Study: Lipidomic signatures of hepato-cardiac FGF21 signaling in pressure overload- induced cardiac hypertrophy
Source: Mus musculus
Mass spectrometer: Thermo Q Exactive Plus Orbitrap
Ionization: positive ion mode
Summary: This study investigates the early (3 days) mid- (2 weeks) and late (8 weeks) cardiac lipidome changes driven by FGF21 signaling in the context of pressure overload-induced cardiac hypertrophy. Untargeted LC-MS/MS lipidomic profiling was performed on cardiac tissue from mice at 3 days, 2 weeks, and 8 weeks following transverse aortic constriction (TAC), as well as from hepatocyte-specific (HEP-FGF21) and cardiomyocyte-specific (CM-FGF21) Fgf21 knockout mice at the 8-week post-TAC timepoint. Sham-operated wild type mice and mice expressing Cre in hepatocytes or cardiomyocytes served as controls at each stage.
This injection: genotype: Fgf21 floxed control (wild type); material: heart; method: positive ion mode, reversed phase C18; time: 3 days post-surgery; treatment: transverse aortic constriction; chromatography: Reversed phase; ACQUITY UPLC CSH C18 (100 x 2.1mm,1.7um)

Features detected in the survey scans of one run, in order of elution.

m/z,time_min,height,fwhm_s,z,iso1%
478.3012,16.38,1.4e5,186,-,-
884.8058,16.41,1.3e6,14,1,61
211.1328,16.41,1.2e5,166,-,-
1048.9261,16.45,1.5e6,10,1,74
1038.9413,16.45,1.3e6,13,1,83
1062.9418,16.45,1.2e6,10,-,-
1030.8789,16.45,1.1e6,8,1,78
1074.9425,16.45,6.6e5,17,1,89
959.8006,16.45,6.4e5,21,-,-
1088.9575,16.45,6.0e5,12,1,78
1009.8186,16.45,4.1e5,12,1,71
344.2427,16.45,2.2e5,225,-,-
394.3525,16.45,9.8e4,153,-,-
1050.9407,16.48,1.3e6,13,1,71
994.8784,16.48,1.3e6,8,-,-
1064.9565,16.48,1.1e6,11,1,77
981.8431,16.48,9.6e5,9,-,-
838.7865,16.48,9.3e5,8,1,54
985.8183,16.48,6.5e5,9,-,-
176.1391,16.48,9.7e4,23,-,-
458.4204,16.48,8.2e4,153,-,-
980.8372,16.52,7.9e5,13,-,-
1056.8924,16.52,2.0e5,23,-,-
968.8634,16.56,1.2e6,13,-,-
1076.9565,16.56,4.9e5,11,-,-
638.6563,16.56,1.1e5,164,-,-
666.6877,16.56,9.6e4,139,-,-
992.8632,16.59,1.4e6,9,1,73
1018.8787,16.59,6.3e5,11,-,-
591.5709,16.59,5.6e5,8,-,-
988.8992,16.63,1.1e6,11,-,-
577.5189,16.63,1.0e6,8,1,34
962.8231,16.63,8.0e5,8,-,-
907.8211,16.63,6.8e5,8,-,-
396.3317,16.63,2.9e5,277,-,-
390.2846,16.63,2.8e5,223,-,-
462.3060,16.63,2.8e5,225,-,-
348.2376,16.63,2.2e5,234,-,-
183.1016,16.63,1.7e5,179,-,-
290.1595,16.63,1.4e5,168,-,-
